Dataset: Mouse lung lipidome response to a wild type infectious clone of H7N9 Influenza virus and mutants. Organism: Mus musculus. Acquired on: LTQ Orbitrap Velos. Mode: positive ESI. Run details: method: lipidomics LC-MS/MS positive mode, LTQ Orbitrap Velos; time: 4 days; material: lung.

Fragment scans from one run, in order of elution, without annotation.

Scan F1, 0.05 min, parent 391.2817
{113.0808, 35}, {148.9657, 92}, {166.9708, 25}, {261.0995, 21}, {278.1589, 3}, {279.1467, 100}, {373.1969, 5}, {374.2408, 2}

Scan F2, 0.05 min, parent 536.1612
{147.0649, 3}, {149.0441, 56}, {167.0545, 12}, {221.0829, 12}, {223.0623, 9}, {225.0417, 4}, {239.0931, 6}, {281.0497, 81}, {299.0602, 100}, {326.9646, 5}, {341.0161, 11}, {344.9744, 22}, {355.0673, 3}, {359.0266, 15}, {415.0345, 45}

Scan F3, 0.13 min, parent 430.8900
{208.9535, 12}, {210.9781, 5}, {318.8699, 55}, {319.8120, 3}, {320.8890, 100}, {321.7803, 4}, {341.0131, 9}, {342.0102, 23}, {342.9930, 20}, {349.1790, 4}, {350.1829, 2}, {360.1365, 3}, {367.2156, 9}, {375.0197, 2}, {385.2910, 10}, {386.2109, 5}, {412.1837, 3}, {413.1233, 11}, {414.9904, 2}

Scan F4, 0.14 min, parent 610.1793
{149.0441, 15}, {167.0546, 3}, {221.0830, 26}, {239.0934, 12}, {266.9973, 5}, {281.0495, 16}, {285.0081, 30}, {299.0602, 20}, {344.9735, 4}, {355.0679, 100}, {400.9826, 12}, {415.0349, 10}, {418.9915, 6}, {489.0528, 2}

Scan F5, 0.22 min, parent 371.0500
{111.0651, 6}, {128.9613, 32}, {146.9673, 30}, {147.8419, 3}, {195.0196, 14}, {241.1277, 32}, {259.1032, 100}, {268.2209, 6}, {268.9569, 3}, {271.1011, 3}, {274.8181, 4}, {276.8820, 3}, {290.0202, 3}, {294.9712, 8}, {311.0617, 5}, {315.1095, 4}, {325.3060, 5}, {326.1443, 4}, {329.0190, 42}, {353.1424, 23}, {354.1195, 5}, {355.0157, 66}

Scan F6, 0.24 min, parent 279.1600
{148.9467, 20}, {165.2168, 2}, {166.8750, 6}, {203.2064, 2}, {204.9772, 100}, {219.2342, 4}, {221.0938, 3}, {223.1937, 2}, {235.1668, 3}, {237.1211, 4}, {243.2766, 5}, {251.2209, 3}, {261.1605, 26}, {262.1613, 2}

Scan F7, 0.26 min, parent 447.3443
{85.1114, 9}, {99.0915, 11}, {140.0639, 2}, {141.0298, 48}, {148.9889, 5}, {289.0710, 61}, {307.1367, 24}, {343.0797, 4}, {402.3936, 3}, {417.2390, 2}, {429.1923, 16}, {430.1235, 3}, {431.1317, 100}, {439.1173, 3}

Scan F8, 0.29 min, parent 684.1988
{112.1292, 2}, {149.0440, 32}, {167.0545, 6}, {207.0285, 4}, {221.0833, 39}, {223.0624, 4}, {225.0416, 28}, {239.0932, 17}, {281.0497, 11}, {285.0081, 24}, {299.0607, 13}, {324.9848, 3}, {341.0162, 69}, {344.9795, 3}, {355.0681, 60}, {359.0268, 100}, {400.9817, 12}, {418.9948, 3}, {429.0868, 34}, {474.9963, 6}, {489.0571, 3}

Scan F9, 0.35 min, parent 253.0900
{59.0660, 28}, {99.0545, 3}, {141.0890, 7}, {149.0723, 4}, {151.1130, 4}, {169.0754, 4}, {175.0644, 4}, {183.1165, 5}, {193.1573, 5}, {194.1788, 4}, {195.0089, 64}, {197.0945, 14}, {207.1288, 20}, {209.1554, 3}, {210.2118, 4}, {211.2090, 6}, {212.0662, 17}, {217.1270, 20}, {221.0638, 3}, {225.1802, 4}, {235.1494, 100}, {235.9481, 9}

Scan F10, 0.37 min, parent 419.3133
{71.0742, 9}, {127.0474, 78}, {148.9251, 18}, {167.0273, 3}, {211.1140, 4}, {261.1908, 3}, {265.2380, 7}, {275.1471, 100}, {289.2051, 4}, {293.1102, 40}, {307.2020, 4}, {313.0890, 3}, {323.3346, 4}, {331.2112, 5}, {355.3619, 3}, {357.1080, 6}, {359.3456, 10}, {359.9646, 4}, {374.0208, 7}, {377.8233, 3}, {401.3693, 18}, {402.3285, 5}

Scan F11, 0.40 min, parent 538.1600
{149.0440, 100}, {150.0431, 14}, {151.0408, 27}, {167.0545, 17}, {221.0841, 12}, {223.0647, 10}, {239.0927, 7}, {281.0497, 73}, {282.0505, 31}, {283.0465, 81}, {299.0603, 88}, {300.0609, 41}, {301.0573, 97}, {328.9622, 10}, {343.0133, 10}, {344.9746, 12}, {346.9720, 31}, {359.0226, 8}, {361.0241, 19}, {415.0334, 10}, {416.0330, 15}, {417.0329, 72}

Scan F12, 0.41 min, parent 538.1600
{281.0054, 9}, {282.0249, 5}, {282.9927, 13}, {505.0715, 29}, {520.2837, 6}, {521.1417, 100}

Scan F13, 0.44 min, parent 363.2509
{148.9529, 33}, {163.0870, 4}, {205.0221, 22}, {233.2625, 4}, {234.2211, 4}, {247.1754, 100}, {248.0428, 6}, {265.0882, 42}, {279.2776, 5}, {280.9655, 6}, {300.0361, 11}, {300.9532, 4}, {302.8932, 6}, {304.1070, 4}, {305.1808, 13}, {319.1400, 4}, {320.1486, 6}, {321.8903, 11}, {327.1368, 5}, {336.2148, 6}, {345.0437, 66}, {345.9831, 15}

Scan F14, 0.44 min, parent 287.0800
{97.0045, 3}, {160.9760, 3}, {177.0666, 100}, {205.0470, 19}, {227.0288, 7}, {287.0794, 73}

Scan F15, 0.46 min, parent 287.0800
{143.0811, 3}, {147.1807, 3}, {172.9890, 2}, {176.1443, 3}, {177.0513, 100}, {178.2037, 3}, {187.1148, 4}, {204.9857, 20}, {206.0287, 2}, {221.2185, 3}, {225.1989, 6}, {227.0136, 33}, {227.8794, 5}, {242.2249, 4}, {243.8712, 2}, {245.1808, 9}, {269.1882, 25}, {270.2142, 19}

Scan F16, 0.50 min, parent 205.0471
{100.1359, 4}, {121.1050, 7}, {131.0209, 4}, {132.9995, 7}, {135.1782, 13}, {144.9913, 8}, {149.1193, 17}, {161.0093, 5}, {162.0584, 9}, {163.9979, 100}, {177.1016, 13}, {187.0887, 20}

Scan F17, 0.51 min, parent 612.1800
{149.0437, 27}, {221.0831, 36}, {222.0860, 7}, {223.0785, 12}, {239.0935, 12}, {241.0899, 6}, {281.0497, 18}, {282.0502, 6}, {283.0467, 11}, {285.0079, 29}, {286.0090, 12}, {287.0056, 19}, {299.0608, 20}, {300.0565, 6}, {301.0570, 13}, {346.9747, 6}, {355.0678, 71}, {356.0686, 45}, {357.0656, 100}, {402.9812, 17}, {417.0326, 13}, {420.9897, 11}

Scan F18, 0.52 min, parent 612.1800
{221.1486, 7}, {223.1149, 2}, {267.2703, 2}, {269.1685, 2}, {281.1531, 7}, {282.1319, 3}, {283.1317, 8}, {355.0547, 63}, {356.0643, 45}, {357.0262, 100}, {357.9517, 2}, {371.1430, 4}, {373.1476, 7}, {427.3963, 3}, {549.1090, 3}, {567.5601, 4}, {578.4952, 4}, {579.1915, 13}, {593.8325, 2}, {594.5174, 2}, {595.2649, 5}

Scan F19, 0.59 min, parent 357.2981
{113.1120, 10}, {114.9685, 46}, {133.0272, 21}, {179.1456, 3}, {227.0749, 28}, {229.0351, 3}, {245.1310, 100}, {251.2715, 5}, {255.0365, 4}, {283.3543, 3}, {284.1622, 6}, {293.3323, 5}, {297.1422, 4}, {311.1688, 4}, {312.1364, 6}, {313.2076, 7}, {315.7796, 16}, {321.0132, 4}, {334.9432, 3}, {339.1897, 27}, {340.0257, 8}, {348.9465, 3}

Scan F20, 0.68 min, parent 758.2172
{149.0440, 74}, {167.0541, 17}, {184.0703, 7}, {221.0829, 37}, {225.0424, 17}, {239.0939, 12}, {268.8641, 6}, {281.0496, 68}, {285.0070, 11}, {299.0602, 100}, {326.9647, 7}, {341.0153, 40}, {344.9742, 21}, {355.0670, 37}, {359.0265, 63}, {415.0351, 48}, {429.0820, 15}, {547.2748, 7}, {606.0385, 6}, {650.2594, 7}, {696.0946, 8}, {739.1156, 7}

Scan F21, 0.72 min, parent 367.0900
{109.1099, 2}, {117.0749, 7}, {163.2047, 3}, {191.2140, 5}, {219.7689, 3}, {246.0177, 3}, {257.9347, 2}, {285.0333, 5}, {291.2531, 3}, {293.3500, 3}, {297.2129, 3}, {305.1855, 6}, {307.1300, 5}, {308.3612, 13}, {309.0219, 100}, {311.9834, 3}, {318.9193, 2}, {321.2749, 4}, {331.1722, 12}, {340.0573, 48}, {349.2184, 35}, {350.2137, 13}

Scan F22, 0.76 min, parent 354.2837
{103.0043, 100}, {164.0733, 2}, {174.9728, 90}, {199.0977, 2}, {211.0780, 3}, {255.0496, 4}, {266.9980, 7}, {291.1579, 5}, {292.0114, 6}, {295.0850, 6}, {309.1871, 11}, {310.0628, 3}, {311.0684, 3}, {312.2412, 4}, {313.1132, 3}, {313.8640, 4}, {318.1582, 6}, {319.2558, 4}, {336.1657, 24}, {337.1258, 57}, {337.9372, 5}

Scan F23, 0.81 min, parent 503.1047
{215.1355, 9}, {221.0514, 9}, {252.9887, 8}, {281.1185, 100}, {285.3458, 14}, {341.0481, 18}, {342.2785, 6}, {415.0695, 47}, {417.9929, 7}, {436.7892, 10}, {440.2368, 16}, {442.8049, 13}, {443.4794, 6}, {445.3129, 17}, {454.8872, 6}, {457.8803, 22}, {458.8895, 12}, {467.2025, 10}, {476.2278, 10}, {485.0471, 26}, {485.9757, 11}, {494.5009, 8}

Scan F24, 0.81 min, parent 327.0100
{98.9837, 100}, {107.9660, 2}, {174.9911, 28}, {250.9989, 4}

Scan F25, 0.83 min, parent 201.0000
{100.9564, 6}, {111.0431, 4}, {113.0583, 2}, {115.9798, 5}, {118.9667, 12}, {125.9715, 3}, {133.9898, 4}, {136.9528, 3}, {139.9880, 2}, {140.9941, 3}, {142.0027, 15}, {142.0340, 2}, {157.0261, 31}, {159.0053, 12}, {159.9691, 100}, {160.0125, 9}, {170.0094, 4}, {173.9920, 3}, {175.0368, 3}, {177.9797, 29}, {185.0315, 5}

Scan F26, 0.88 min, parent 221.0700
{94.9852, 6}, {111.1385, 4}, {121.1598, 4}, {137.0449, 7}, {139.1494, 4}, {145.0884, 4}, {147.0577, 8}, {151.0096, 9}, {158.0303, 4}, {161.0078, 63}, {161.9693, 37}, {163.1978, 8}, {165.1667, 17}, {176.0268, 21}, {179.9953, 27}, {185.1471, 11}, {188.9579, 4}, {190.0760, 10}, {193.1257, 24}, {203.1412, 100}, {204.1416, 7}, {206.0876, 14}

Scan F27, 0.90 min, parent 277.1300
{135.1283, 4}, {148.9219, 5}, {181.1176, 3}, {185.1663, 3}, {193.1696, 3}, {203.0668, 100}, {206.0892, 8}, {207.0309, 7}, {217.1449, 9}, {218.2285, 11}, {219.1553, 4}, {221.1010, 15}, {231.1420, 23}, {233.0880, 18}, {233.8906, 5}, {235.2676, 13}, {235.9861, 8}, {236.9920, 10}, {241.1885, 5}, {249.2060, 5}, {259.2470, 40}, {260.1478, 13}

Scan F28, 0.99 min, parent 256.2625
{58.0860, 8}, {100.1233, 17}, {109.1410, 12}, {116.1260, 15}, {142.1228, 9}, {160.1165, 9}, {163.1649, 11}, {164.1753, 15}, {168.1574, 14}, {185.0861, 14}, {196.9991, 18}, {198.0015, 7}, {200.1961, 8}, {213.9395, 9}, {215.0388, 40}, {215.9322, 24}, {220.1220, 15}, {224.2200, 8}, {225.1807, 9}, {228.1625, 20}, {238.0811, 76}, {239.0020, 100}

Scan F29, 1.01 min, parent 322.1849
{210.8156, 4}, {242.2318, 2}, {246.0543, 4}, {259.0662, 3}, {260.0305, 2}, {262.0062, 3}, {273.9108, 4}, {277.0855, 100}, {278.0216, 7}, {280.2123, 3}, {280.8711, 5}, {286.2937, 3}, {294.2854, 2}, {304.2581, 20}, {305.1086, 19}

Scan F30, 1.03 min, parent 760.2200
{221.0444, 17}, {265.0127, 11}, {281.0222, 100}, {282.1285, 51}, {283.0206, 49}, {341.2629, 14}, {342.0562, 11}, {342.9858, 11}, {355.0634, 11}, {357.0655, 12}, {371.1733, 10}, {429.1554, 49}, {430.1426, 26}, {431.1287, 19}, {503.1611, 59}, {504.1890, 48}, {505.1613, 99}, {575.5271, 22}, {724.3453, 14}, {741.7144, 13}, {742.3269, 12}, {743.5157, 13}

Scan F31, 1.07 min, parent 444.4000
{253.2222, 8}, {281.2302, 10}, {317.7773, 7}, {319.3677, 6}, {337.3654, 7}, {339.2554, 9}, {341.0889, 8}, {363.3512, 11}, {365.1624, 11}, {381.2052, 37}, {382.3234, 9}, {384.0957, 24}, {384.9649, 15}, {399.2128, 79}, {401.0005, 6}, {403.9155, 14}, {409.0205, 13}, {414.4982, 15}, {426.2510, 19}, {427.1650, 22}, {429.1549, 100}, {435.2438, 6}

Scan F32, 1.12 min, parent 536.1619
{147.0648, 4}, {149.0441, 56}, {167.0545, 11}, {221.0832, 11}, {223.0623, 11}, {225.0419, 3}, {239.0932, 5}, {281.0497, 75}, {299.0602, 100}, {326.9637, 5}, {341.0162, 10}, {344.9747, 21}, {355.0684, 2}, {359.0267, 14}, {415.0343, 43}, {503.1068, 3}

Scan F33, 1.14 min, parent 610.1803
{149.0440, 18}, {167.0544, 3}, {221.0830, 26}, {225.0420, 2}, {239.0934, 11}, {266.9972, 6}, {281.0498, 15}, {285.0081, 29}, {299.0602, 20}, {344.9750, 5}, {355.0680, 100}, {400.9823, 12}, {415.0342, 8}, {418.9938, 7}

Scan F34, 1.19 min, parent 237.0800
{115.9636, 5}, {116.9674, 100}, {121.1006, 2}, {134.9779, 14}, {135.1162, 2}, {152.9888, 3}, {195.0348, 63}, {219.2101, 3}, {237.0821, 5}

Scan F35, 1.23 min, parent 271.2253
{123.0327, 7}, {169.1682, 6}, {173.0186, 7}, {179.1026, 6}, {181.1643, 4}, {183.2032, 9}, {193.1360, 5}, {197.1410, 12}, {205.1019, 5}, {211.2510, 23}, {212.1768, 5}, {217.2501, 8}, {225.1488, 12}, {226.2121, 10}, {228.2335, 9}, {229.2702, 11}, {230.7843, 7}, {235.2435, 19}, {240.1254, 6}, {243.2609, 10}, {253.1734, 100}, {254.1904, 37}

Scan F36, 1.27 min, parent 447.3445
{85.0559, 20}, {99.0797, 19}, {141.0706, 100}, {149.0467, 11}, {215.1737, 3}, {275.1583, 3}, {289.1004, 99}, {289.7028, 3}, {307.1870, 57}, {338.6692, 2}, {343.1143, 3}, {349.2169, 3}, {363.1664, 3}, {384.3138, 6}, {385.1948, 4}, {387.9489, 3}, {402.2885, 2}, {402.9549, 3}, {429.1651, 11}, {429.8573, 5}, {431.0831, 89}, {431.9923, 2}

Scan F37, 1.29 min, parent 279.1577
{123.1023, 2}, {148.9548, 17}, {167.0617, 5}, {204.9472, 100}, {205.8464, 2}, {233.1185, 2}, {237.0441, 5}, {238.0127, 2}, {243.2762, 4}, {261.1692, 17}

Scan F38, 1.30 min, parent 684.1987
{149.0439, 35}, {167.0548, 7}, {221.0830, 40}, {223.0632, 7}, {225.0419, 26}, {227.9796, 3}, {239.0930, 15}, {281.0500, 14}, {285.0080, 24}, {299.0597, 17}, {341.0160, 68}, {355.0676, 59}, {359.0267, 100}, {374.0670, 2}, {400.9815, 10}, {418.9943, 4}, {429.0867, 34}, {475.0003, 7}, {514.7614, 3}, {519.3326, 2}, {566.9127, 3}, {653.4675, 4}

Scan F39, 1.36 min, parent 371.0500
{111.0444, 7}, {128.9780, 28}, {146.9300, 29}, {195.0277, 11}, {227.1337, 2}, {239.8335, 3}, {241.0841, 32}, {259.0974, 100}, {271.1080, 3}, {295.0239, 3}, {310.9279, 6}, {326.1813, 2}, {328.9342, 38}, {353.1353, 10}, {354.1408, 2}, {355.0442, 26}

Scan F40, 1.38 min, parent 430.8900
{208.9919, 9}, {265.1933, 2}, {272.3142, 3}, {285.1442, 3}, {319.0083, 42}, {319.8382, 5}, {320.8969, 100}, {337.3873, 3}, {341.1416, 14}, {341.9946, 23}, {343.0551, 31}, {344.0183, 3}, {367.3778, 8}, {368.3775, 6}, {371.1650, 5}, {375.8028, 3}, {385.2444, 22}, {386.4077, 8}, {389.2882, 6}, {412.1144, 3}, {413.0690, 15}, {414.3808, 3}

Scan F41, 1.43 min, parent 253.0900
{99.0835, 3}, {121.0597, 8}, {125.1131, 5}, {127.1120, 3}, {137.8437, 4}, {138.9574, 4}, {155.0200, 5}, {161.2017, 4}, {167.0700, 4}, {177.0004, 8}, {182.1375, 4}, {183.0734, 5}, {189.2012, 3}, {193.0966, 8}, {195.0795, 31}, {197.2182, 7}, {207.1119, 7}, {207.9293, 8}, {211.0317, 12}, {212.0287, 6}, {217.2187, 35}, {235.1480, 100}

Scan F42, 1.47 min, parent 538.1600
{149.0440, 89}, {150.0436, 11}, {151.0405, 20}, {167.0547, 16}, {221.0836, 13}, {223.0641, 12}, {239.0938, 9}, {281.0496, 64}, {282.0500, 26}, {283.0468, 78}, {299.0602, 83}, {300.0605, 41}, {301.0574, 100}, {328.9628, 9}, {343.0143, 10}, {344.9731, 10}, {346.9722, 29}, {359.0261, 7}, {361.0230, 21}, {415.0331, 10}, {416.0338, 11}, {417.0328, 85}

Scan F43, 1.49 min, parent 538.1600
{281.0412, 9}, {282.0443, 4}, {283.0377, 11}, {505.1167, 32}, {519.9943, 5}, {521.1214, 100}, {521.9031, 2}

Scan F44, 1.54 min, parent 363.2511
{99.0921, 56}, {141.1762, 2}, {148.9667, 32}, {175.0519, 3}, {205.1518, 2}, {231.9428, 3}, {246.1385, 10}, {247.0095, 100}, {247.9446, 3}, {265.0708, 27}, {279.2268, 2}, {300.2720, 9}, {302.3726, 2}, {303.0559, 6}, {305.3130, 5}, {315.2248, 3}, {317.2644, 2}, {317.8779, 3}, {321.8077, 5}, {325.0332, 3}, {344.9541, 59}, {345.9676, 10}

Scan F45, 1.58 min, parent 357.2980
{87.1119, 3}, {113.1034, 12}, {115.0226, 62}, {133.1282, 33}, {223.1844, 5}, {227.2099, 22}, {245.2223, 100}, {246.0459, 6}, {269.2204, 5}, {283.3187, 4}, {292.0079, 5}, {298.0174, 3}, {301.1995, 4}, {309.9332, 9}, {311.2588, 7}, {312.2681, 10}, {313.2799, 3}, {315.9451, 10}, {316.9813, 7}, {322.1729, 4}, {339.1812, 20}, {340.1438, 9}

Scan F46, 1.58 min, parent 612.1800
{149.0441, 22}, {221.0829, 31}, {222.0825, 10}, {223.0796, 11}, {239.0937, 16}, {281.0503, 9}, {282.0519, 5}, {283.0475, 10}, {285.0086, 30}, {286.0084, 13}, {287.0045, 18}, {299.0609, 12}, {300.0595, 5}, {301.0574, 15}, {346.9752, 5}, {355.0677, 71}, {356.0683, 39}, {357.0660, 100}, {402.9780, 9}, {415.0392, 4}, {417.0316, 7}, {420.9907, 8}

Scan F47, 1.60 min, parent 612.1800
{221.0708, 5}, {222.1039, 2}, {223.0729, 2}, {281.0820, 5}, {283.1152, 7}, {355.0552, 56}, {356.0827, 31}, {357.0727, 100}, {357.9645, 2}, {373.1507, 5}, {417.1128, 3}, {427.3211, 2}, {491.1252, 3}, {549.1616, 3}, {579.1287, 12}, {595.1418, 6}

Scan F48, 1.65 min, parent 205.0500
{114.9795, 3}, {116.9952, 3}, {121.1008, 1}, {121.9905, 1}, {131.0110, 1}, {135.1164, 1}, {140.9950, 3}, {143.0104, 4}, {145.0264, 3}, {146.0084, 1}, {146.0340, 17}, {159.0419, 2}, {161.0574, 22}, {163.0365, 13}, {163.9658, 1}, {164.0444, 7}, {174.0398, 4}, {178.0235, 5}, {188.0205, 2}, {189.0632, 4}, {203.0310, 1}, {205.0469, 100}

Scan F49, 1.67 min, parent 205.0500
{107.0984, 4}, {118.9463, 9}, {145.0681, 17}, {147.1860, 7}, {151.0930, 7}, {159.1455, 6}, {160.1219, 4}, {162.0651, 10}, {162.9114, 18}, {163.9452, 100}, {177.1176, 22}, {187.0511, 17}, {188.1030, 11}

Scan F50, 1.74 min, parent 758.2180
{128.0644, 7}, {149.0441, 74}, {167.0547, 10}, {184.0714, 9}, {207.0324, 6}, {221.0828, 48}, {225.0415, 30}, {239.0943, 18}, {281.0500, 77}, {285.0083, 15}, {299.0598, 100}, {341.0162, 53}, {344.9737, 23}, {347.1994, 6}, {355.0683, 40}, {359.0268, 60}, {400.9832, 7}, {415.0353, 45}, {429.0821, 14}, {476.2047, 8}, {684.2482, 7}, {691.2345, 6}

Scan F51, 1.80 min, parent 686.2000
{223.0487, 2}, {269.1518, 3}, {281.0389, 4}, {341.0911, 5}, {342.0261, 6}, {342.9777, 12}, {355.1421, 20}, {356.0711, 9}, {357.0806, 21}, {371.1243, 5}, {429.0214, 40}, {430.0297, 36}, {431.0733, 100}, {565.2164, 3}, {623.5756, 2}, {658.5515, 3}, {668.2585, 2}

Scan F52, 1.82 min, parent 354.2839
{103.0380, 100}, {119.0974, 2}, {175.0963, 85}, {255.1489, 3}, {267.0154, 6}, {291.1956, 2}, {294.2013, 4}, {309.1957, 9}, {311.9959, 3}, {312.9030, 4}, {319.1147, 3}, {335.3110, 3}, {336.3582, 22}, {337.2784, 38}, {338.0227, 3}

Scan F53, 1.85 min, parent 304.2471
{113.1030, 8}, {153.0186, 3}, {163.0988, 6}, {165.0274, 3}, {173.0540, 9}, {183.0140, 4}, {185.1027, 6}, {202.0952, 4}, {204.1894, 4}, {220.7979, 5}, {227.1852, 8}, {230.1887, 4}, {232.9802, 8}, {234.1179, 6}, {241.2440, 22}, {243.9257, 12}, {258.9512, 40}, {259.9161, 5}, {263.8916, 8}, {268.2021, 4}, {277.2582, 9}, {286.9470, 100}

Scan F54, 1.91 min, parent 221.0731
{100.0952, 2}, {124.9957, 2}, {137.0168, 8}, {150.0206, 4}, {161.0863, 20}, {163.1237, 4}, {173.0512, 2}, {179.1363, 100}, {180.0240, 3}, {193.1747, 5}, {203.1998, 24}, {204.1730, 4}

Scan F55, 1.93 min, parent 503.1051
{221.1275, 31}, {267.2169, 9}, {281.0985, 100}, {298.3096, 9}, {321.2708, 14}, {379.3954, 8}, {381.7148, 12}, {415.0710, 45}, {421.0435, 18}, {437.1717, 7}, {439.7333, 22}, {440.4531, 22}, {447.1655, 9}, {457.3481, 7}, {458.2798, 21}, {458.9267, 8}, {461.0196, 9}, {475.8579, 21}, {477.7772, 7}, {485.1481, 68}, {486.1990, 50}, {487.1127, 7}

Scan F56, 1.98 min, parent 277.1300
{151.0675, 5}, {173.0920, 2}, {175.2032, 6}, {176.0198, 3}, {203.0440, 100}, {203.9240, 3}, {204.9801, 4}, {219.2345, 4}, {231.1115, 8}, {232.1187, 3}, {233.1768, 3}, {235.1643, 11}, {250.2283, 3}, {259.0992, 32}, {259.9662, 17}, {261.1177, 2}

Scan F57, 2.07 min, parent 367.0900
{138.9987, 2}, {175.0614, 3}, {285.0949, 2}, {293.1188, 3}, {308.3738, 4}, {309.0168, 100}, {322.0713, 2}, {325.7675, 3}, {331.2781, 4}, {340.1411, 44}, {349.2697, 16}, {350.2113, 3}

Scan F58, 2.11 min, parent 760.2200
{221.0269, 11}, {281.1039, 100}, {282.0396, 63}, {283.0309, 68}, {341.0783, 15}, {342.9559, 10}, {355.1379, 17}, {356.2488, 9}, {357.1437, 13}, {415.1136, 12}, {429.2631, 28}, {430.2034, 43}, {431.1845, 68}, {503.0266, 37}, {504.2122, 34}, {505.2296, 69}, {575.5315, 13}, {679.4053, 20}, {697.6208, 12}, {741.9323, 20}, {742.6874, 37}, {743.5853, 20}

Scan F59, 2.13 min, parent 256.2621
{81.1153, 2}, {88.0700, 5}, {112.0825, 6}, {113.0593, 5}, {124.1478, 2}, {144.1813, 13}, {186.1879, 4}, {198.9861, 8}, {200.0804, 4}, {211.1763, 20}, {214.2012, 6}, {214.8792, 18}, {215.8948, 4}, {220.1336, 31}, {224.2307, 7}, {228.2668, 7}, {229.2264, 11}, {238.1870, 100}, {239.1201, 73}, {240.1339, 5}

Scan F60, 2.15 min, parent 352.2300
{97.0242, 32}, {99.0515, 14}, {101.1321, 19}, {110.1439, 6}, {113.0936, 16}, {123.0420, 15}, {131.0366, 12}, {138.9043, 5}, {171.0781, 5}, {221.1446, 7}, {231.1953, 9}, {233.1972, 4}, {255.2168, 13}, {263.9952, 5}, {271.2120, 6}, {289.1627, 100}, {293.1379, 7}, {307.2870, 11}, {310.8517, 8}, {317.2307, 5}, {334.2669, 94}, {335.0720, 15}

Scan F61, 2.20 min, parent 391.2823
{113.0544, 36}, {148.9758, 90}, {167.0843, 17}, {261.0859, 21}, {277.9696, 2}, {279.1563, 100}, {279.8804, 3}, {373.1675, 4}, {374.1615, 3}

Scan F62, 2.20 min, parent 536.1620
{147.0650, 4}, {149.0440, 55}, {167.0545, 13}, {221.0829, 13}, {223.0621, 10}, {225.0415, 4}, {239.0934, 6}, {281.0496, 80}, {299.0602, 100}, {326.9634, 7}, {341.0160, 10}, {344.9745, 24}, {355.0658, 2}, {359.0269, 16}, {415.0343, 48}, {503.1026, 2}

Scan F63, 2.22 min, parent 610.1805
{149.0440, 17}, {167.0548, 4}, {221.0829, 30}, {239.0934, 13}, {266.9971, 5}, {281.0496, 16}, {285.0079, 31}, {299.0599, 20}, {344.9743, 5}, {355.0677, 100}, {400.9822, 13}, {415.0344, 9}, {418.9935, 7}, {489.0519, 2}
